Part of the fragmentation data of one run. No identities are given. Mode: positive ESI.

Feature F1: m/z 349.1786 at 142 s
101.0576(10); 107.0553(14); 115.0813(9); 125.0310(11); 153.0511(9); 154.0699(11); 162.1177(11); 185.0816(100); 186.0817(20); 210.0748(10); 213.1245(12); 227.0715(8); 235.0515(10); 236.0105(4); 263.0894(10); 281.0341(13); 283.0902(7); 294.9994(10); 302.0414(16); 325.0502(16); 347.1805(7)

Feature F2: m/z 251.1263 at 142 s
125.0597(19); 251.1301(100)

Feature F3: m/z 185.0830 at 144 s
99.9685(12); 139.0431(8); 152.0573(7); 153.0568(19); 154.0608(14); 163.1174(10); 167.0732(7); 169.0829(6); 179.9816(13); 181.1287(8); 185.0811(100)

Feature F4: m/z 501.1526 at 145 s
153.0246(76); 168.0856(100); 168.1391(15); 193.9846(20); 242.1202(73); 245.0818(84); 245.8752(60); 251.1233(42); 257.0990(65); 267.1300(89); 274.0141(54); 279.0247(51); 299.1682(32); 313.3193(20); 313.3524(15); 319.0856(59); 349.1330(59); 359.0784(53); 369.1225(42); 409.0732(38); 418.0188(44); 445.1434(56); 448.1525(51); 496.8417(62)

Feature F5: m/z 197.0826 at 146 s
125.0576(19); 151.0415(21); 167.0285(8); 180.0768(14); 197.0802(100)

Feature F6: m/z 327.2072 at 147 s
89.0590(16); 107.0494(13); 121.0388(7); 133.0853(40); 177.1102(83); 197.0944(10); 231.1117(21); 239.1451(12); 267.1040(13); 282.1064(10); 283.0535(14); 283.1811(41); 285.2818(12); 327.2030(100)

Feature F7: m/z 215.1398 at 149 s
85.0412(86); 116.0788(82); 155.1065(100); 157.0780(74); 171.1006(83); 191.0235(64); 197.0999(61); 198.1244(95)

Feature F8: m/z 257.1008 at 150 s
127.0419(11); 159.1027(8); 164.0792(18); 172.1016(12); 175.0763(20); 209.1189(18); 211.0918(10); 220.1359(5); 239.0284(16); 241.1378(10); 257.1003(100)

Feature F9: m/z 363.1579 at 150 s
167.0728(100); 168.0757(36); 172.0112(52); 174.0699(45); 178.0471(33); 181.0478(56); 193.0879(85); 211.0626(72); 217.0505(70); 236.1161(51); 255.0876(39); 263.1284(40); 264.8728(31); 265.1317(48); 283.0489(58); 303.1026(40); 305.1548(90); 306.1569(53); 313.1078(49); 346.2281(43); 357.1016(28); 359.2491(26); 361.1224(12); 361.1532(33); 361.2208(63); 361.2451(56); 361.2706(29)

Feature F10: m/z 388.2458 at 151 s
89.0582(24); 133.0882(12); 177.1058(10); 198.0464(5); 201.1264(14); 208.1436(13); 214.1601(9); 225.0769(11); 237.0562(3); 244.1245(10); 255.0988(12); 265.1708(13); 283.1740(12); 286.1028(17); 288.0727(6); 302.0881(8); 317.1091(9); 327.1967(34); 341.1018(9); 353.2182(10); 369.1165(12); 371.2351(100); 372.2281(28); 372.8577(6); 388.2484(68)

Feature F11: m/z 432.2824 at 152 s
173.0964(9); 177.1098(31); 187.1014(10); 201.0821(14); 216.0789(21); 221.1228(13); 237.1472(10); 239.1456(6); 239.9899(15); 249.1114(11); 269.9477(10); 291.1641(9); 294.1941(9); 295.0526(10); 303.0801(13); 331.1324(13); 371.2397(9); 415.0822(11); 415.2557(100); 416.2561(8); 430.2480(7); 432.2784(48)

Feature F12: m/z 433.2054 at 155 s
89.0579(3); 109.0967(8); 131.0715(6); 133.0853(24); 137.0254(7); 151.0396(5); 175.1009(4); 177.1093(9); 183.1245(5); 207.0609(7); 209.0799(14); 219.1966(7); 221.1375(9); 223.0945(4); 228.0968(8); 255.0504(7); 259.1383(7); 292.1302(4); 303.0890(24); 304.0939(5); 345.0228(4); 363.1823(4); 415.2581(41); 433.2063(100)

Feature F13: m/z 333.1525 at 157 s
133.9812(7); 139.0017(7); 181.0471(13); 235.0878(7); 255.1405(7); 289.0629(10); 331.1287(9); 333.1512(100)

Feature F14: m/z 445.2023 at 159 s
97.0286(11); 103.0414(9); 131.0706(8); 145.1014(8); 160.1241(10); 185.1350(6); 193.0855(6); 196.0939(6); 199.1114(6); 201.1279(8); 205.1273(6); 208.1048(4); 217.1193(5); 231.0713(8); 247.1342(23); 248.1355(5); 249.1339(5); 251.0117(6); 260.1008(8); 265.1418(100); 266.1514(7); 286.1300(5); 295.1582(6); 325.0481(6); 334.0527(8); 411.2316(7); 429.2290(21)

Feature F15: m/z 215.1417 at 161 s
109.1007(18); 137.0561(17); 154.1265(16); 155.1143(14); 215.1388(100)

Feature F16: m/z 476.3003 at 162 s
89.0565(12); 100.0444(18); 105.0559(21); 133.0504(24); 135.1054(12); 177.1064(22); 181.0640(16); 181.0897(11); 247.0716(5); 257.1035(13); 267.1682(18); 291.8404(19); 298.1798(13); 310.0481(11); 311.1369(8); 312.1267(10); 341.1108(14); 346.1845(12); 347.1548(11); 371.2313(12); 415.2388(14); 441.2707(10); 449.1118(9); 454.0098(7); 456.2488(20); 459.2779(100); 460.2911(17); 461.2907(12); 462.3004(7); 464.8300(10); 471.9521(4); 473.1938(11); 476.3045(91)

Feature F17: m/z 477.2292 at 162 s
89.0608(6); 115.0379(3); 131.0463(5); 133.0791(5); 137.0562(7); 181.0790(4); 221.1443(3); 237.0873(3); 249.1102(3); 259.0831(6); 265.1597(5); 268.1705(3); 275.1192(3); 279.0722(2); 281.1487(4); 291.1229(4); 297.1137(4); 327.1981(3); 333.2124(4); 345.1150(3); 351.1275(2); 367.1117(3); 371.2388(2); 377.1355(4); 415.2473(4); 433.1053(5); 443.2615(1); 454.5189(2); 459.2793(24); 460.2905(3); 461.2908(4); 475.2101(3); 477.2336(100)

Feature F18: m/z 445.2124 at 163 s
121.0987(4); 149.0922(3); 155.0651(3); 157.0674(4); 177.1096(8); 181.0711(6); 191.0916(5); 193.0867(14); 205.0130(3); 217.1259(9); 235.1310(5); 242.1179(4); 243.1545(4); 244.0882(4); 247.1361(20); 248.1335(5); 265.1449(100); 266.1530(26); 283.1564(3); 321.0719(4); 411.1408(3); 411.2191(5); 412.2310(4); 429.2296(8)

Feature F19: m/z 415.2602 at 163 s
133.0848(29); 134.0878(12); 135.1003(10); 163.0483(9); 171.0620(10); 175.0625(6); 175.0990(10); 177.1147(27); 178.1118(9); 217.0694(3); 221.1369(3); 227.1014(10); 239.1473(17); 265.1656(6); 266.1695(6); 269.0642(3); 272.1921(5); 281.1723(6); 283.1748(3); 284.1838(9); 315.0695(5); 327.2035(13); 341.8371(6); 342.1490(5); 342.1831(8); 351.1618(8); 369.3413(9); 370.0964(5); 381.2250(7); 386.0571(10); 395.0750(4); 395.2371(6); 397.2112(5); 399.2332(7); 404.1624(7); 415.2553(100)

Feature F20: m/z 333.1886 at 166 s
83.9931(6); 189.0871(8); 202.9253(11); 208.1290(8); 215.1284(16); 250.0987(13); 255.1298(6); 256.0035(7); 257.0721(20); 281.1434(11); 287.0833(8); 297.1700(10); 317.1121(10); 331.1760(7); 331.2734(8); 333.1900(100)

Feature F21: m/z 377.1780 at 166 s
164.0828(2); 231.0501(5); 260.0873(7); 266.1837(5); 269.0731(6); 289.1449(7); 317.0958(5); 331.0783(5); 336.1974(5); 358.1942(5); 375.1067(10); 375.1637(6); 377.1792(100)

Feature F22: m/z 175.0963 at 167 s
111.0798(33); 130.0695(10); 139.0711(9); 157.0921(27); 175.0994(100)

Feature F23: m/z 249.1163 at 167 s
86.0992(16); 97.0274(26); 98.9757(15); 111.0870(27); 159.0782(15); 161.0632(27); 171.0714(16); 175.1008(23); 181.0620(21); 193.0804(13); 200.0733(26); 204.0791(55); 213.1132(25); 214.1161(49); 219.1041(18); 231.1212(100); 232.1220(6)

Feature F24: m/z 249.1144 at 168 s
83.0864(7); 94.0739(6); 145.0648(7); 157.0852(4); 159.0778(17); 161.1032(12); 169.0645(4); 171.0817(10); 175.0751(2); 178.1357(2); 187.0816(4); 199.0741(4); 206.0965(10); 207.1192(8); 213.1125(8); 221.1879(5); 231.1176(8); 247.1387(5); 249.1120(100)

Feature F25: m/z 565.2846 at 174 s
188.0495(2); 203.0853(1); 224.1753(3); 226.0789(3); 243.1024(2); 249.0955(3); 251.0746(2); 264.2779(1); 281.1458(2); 289.0994(4); 297.1097(1); 299.1701(4); 302.1067(3); 317.1306(2); 323.1147(2); 323.1424(4); 323.1811(2); 324.2005(3); 325.1703(3); 334.9410(3); 339.0972(2); 350.1807(2); 363.1715(1); 365.0783(3); 387.1492(1); 438.1291(1); 486.1132(3); 520.1982(1); 524.2769(2); 545.3144(4); 562.2802(4); 563.1429(16); 563.2153(1); 565.2830(100)

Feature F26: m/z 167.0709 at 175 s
120.0778(9); 123.0452(7); 125.9895(11); 144.0013(9); 144.9781(6); 167.0716(100)

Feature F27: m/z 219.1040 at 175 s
131.0800(10); 157.0667(13); 170.0667(11); 172.9991(8); 175.0712(13); 178.0103(8); 184.1062(13); 186.0683(15); 189.0883(12); 191.1086(9); 201.0911(17); 202.8332(4); 203.1262(9); 219.1004(100)

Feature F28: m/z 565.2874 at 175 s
140.0388(4); 151.0377(6); 177.1107(4); 181.0516(31); 189.0899(7); 199.0916(3); 221.0384(6); 225.0932(4); 257.0530(6); 267.1663(8); 268.1620(6); 270.0725(5); 277.1145(7); 281.1468(6); 323.1443(5); 323.2564(5); 359.0732(4); 365.0832(4); 367.1725(5); 371.0065(5); 381.1935(3); 398.1375(7); 403.1452(5); 459.2846(5); 468.1228(4); 474.0040(4); 503.3113(10); 544.2285(5); 545.9913(4); 547.1809(2); 547.3325(8); 549.3458(4); 563.1393(75); 563.3822(3); 565.2869(100)

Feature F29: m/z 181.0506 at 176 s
97.9685(13); 181.0516(100)

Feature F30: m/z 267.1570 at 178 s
99.0480(15); 119.0882(17); 135.0814(19); 138.1339(18); 141.0483(9); 141.0897(24); 159.1190(13); 163.0453(17); 167.1023(14); 188.0801(13); 192.9594(13); 213.1237(5); 219.1021(11); 231.1463(12); 248.9719(10); 249.1071(50); 249.1520(7); 250.1209(8); 250.1491(14); 263.0692(11); 265.0946(8); 267.1541(100)

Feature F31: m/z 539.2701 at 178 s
181.0494(66); 181.0891(6); 196.0755(6); 199.0548(9); 200.0986(9); 204.9969(7); 219.1052(17); 232.9157(10); 252.1189(10); 265.0887(7); 265.1271(8); 267.1504(7); 271.0614(7); 283.0868(7); 283.9765(7); 289.1103(8); 295.1080(9); 307.1212(11); 316.0525(8); 323.1463(8); 325.0917(10); 363.1795(7); 377.8798(6); 387.1434(8); 389.0273(6); 417.0936(7); 424.4670(10); 461.1577(8); 475.2370(8); 481.2806(12); 482.2616(9); 500.9893(10); 502.1643(8); 515.0223(8); 537.3121(6); 539.2679(100)

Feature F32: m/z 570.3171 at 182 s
125.0992(3); 168.0712(3); 188.0863(3); 199.0841(2); 216.0695(4); 225.1136(4); 237.1119(3); 238.0069(2); 249.1128(36); 250.1145(4); 251.1026(3); 259.1278(4); 267.1244(21); 268.1345(4); 269.1310(4); 283.1434(2); 283.1702(3); 293.1363(3); 321.0403(3); 337.1185(3); 338.1413(2); 343.0896(3); 353.1145(3); 355.1539(2); 369.1515(2); 415.0782(4); 418.0661(3); 444.1153(3); 495.1678(3); 540.0947(2); 552.2256(3); 555.2831(3); 567.2352(3); 568.2700(3); 568.3037(3); 570.3184(100)

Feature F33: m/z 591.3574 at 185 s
89.0585(11); 133.0858(90); 137.0633(20); 168.0385(19); 179.1259(28); 182.0573(14); 183.0655(16); 193.1050(19); 197.0813(14); 204.1438(19); 221.1372(14); 249.1170(13); 263.1359(12); 271.1563(15); 275.1357(17); 283.1740(19); 288.1235(14); 289.1364(16); 291.1279(16); 319.1234(32); 323.1468(27); 327.2078(27); 337.1702(14); 341.2103(21); 349.1578(19); 353.2157(14); 356.1015(12); 358.0837(16); 363.1187(15); 397.2334(19); 407.1941(15); 415.2513(13); 439.0579(14); 547.3340(17); 557.1726(16); 591.3642(100)

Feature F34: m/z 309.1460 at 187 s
132.9564(8); 156.0801(11); 167.0749(11); 173.1304(8); 250.0435(9); 267.1316(10); 275.1625(7); 289.1606(8); 291.1382(13); 292.1326(6); 294.1374(6); 302.1349(10); 307.1499(19); 307.1908(9); 309.1443(100)

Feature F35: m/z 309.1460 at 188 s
112.1162(10); 114.0500(10); 121.0370(3); 139.0511(12); 165.0947(4); 173.1265(5); 187.1109(9); 205.1334(5); 211.1346(6); 221.1659(7); 249.1058(7); 251.1068(7); 251.1627(8); 271.1532(5); 275.1064(12); 282.0291(2); 291.1426(7); 291.1883(7); 293.2080(4); 307.1520(15); 309.1449(100)

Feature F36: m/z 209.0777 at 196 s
91.0508(85); 101.0626(55); 103.0535(50); 125.0625(100); 133.1019(100); 147.0408(40); 151.0800(45); 159.0388(54); 165.0295(53); 177.0566(70); 178.0591(29); 181.0903(74); 183.1479(46); 193.0362(27)

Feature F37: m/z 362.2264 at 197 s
89.0600(86); 101.0639(20); 109.1036(13); 117.0833(25); 124.0877(24); 133.0873(100); 134.0869(20); 155.0945(12); 161.0598(59); 167.0731(19); 177.1127(95); 178.1169(19); 179.0748(43); 181.0521(25); 194.0885(15); 199.0977(27); 203.0984(31); 209.0894(31); 221.1481(18); 237.1310(19); 239.1587(21); 263.0872(12); 265.1077(12); 283.1673(19); 290.9909(16); 299.1888(16); 301.1037(16); 305.1254(6); 309.1912(12); 311.0954(27); 317.1609(15); 327.1805(10); 327.2073(13); 343.1692(15); 345.1578(34); 362.2255(40)

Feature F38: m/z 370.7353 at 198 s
89.0584(58); 95.0814(11); 101.0616(32); 117.0891(13); 118.0990(17); 133.0850(100); 149.1129(11); 162.1428(16); 168.1082(13); 175.0966(11); 175.1491(12); 177.1130(30); 178.1172(16); 184.1034(19); 195.1180(12); 205.0544(11); 209.1530(19); 211.1664(22); 212.1118(9); 221.1413(71); 232.1313(24); 239.1489(14); 250.0720(9); 261.1319(9); 265.1670(16); 269.1555(14); 283.1942(9); 294.1537(11); 301.0211(11); 317.1779(9); 338.1587(10); 355.2112(16); 362.2282(17); 369.1296(12); 369.1758(11)

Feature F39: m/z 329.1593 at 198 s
95.0495(58); 97.0637(53); 113.0938(13); 161.0600(60); 166.0995(69); 167.1131(61); 181.0571(51); 192.0800(44); 196.1069(17); 197.0945(51); 199.1107(56); 209.1200(61); 223.1321(100); 237.1254(58); 253.0922(59); 259.1606(39); 276.0164(35); 278.0897(36); 291.1982(50); 294.1478(44); 295.1639(76); 309.2148(41); 311.1846(53)

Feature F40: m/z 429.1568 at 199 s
109.0661(7); 116.0716(7); 157.1035(11); 161.0952(5); 178.0406(8); 187.0789(10); 193.0897(7); 216.1382(4); 232.0650(43); 246.0996(9); 249.1313(7); 251.0826(5); 261.1743(9); 264.1667(5); 273.0818(4); 313.1490(8); 346.1305(9); 351.2161(6); 357.1281(9); 361.1932(7); 363.1460(6); 369.1479(6); 372.1878(5); 373.1441(5); 375.1807(5); 377.2162(8); 379.1210(5); 383.0291(5); 385.0378(6); 387.1835(3); 388.2229(6); 395.2290(6); 395.2857(6); 410.1546(7); 410.2296(5); 429.1516(100)

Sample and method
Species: Homo sapiens
Acquired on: maXis
Preparation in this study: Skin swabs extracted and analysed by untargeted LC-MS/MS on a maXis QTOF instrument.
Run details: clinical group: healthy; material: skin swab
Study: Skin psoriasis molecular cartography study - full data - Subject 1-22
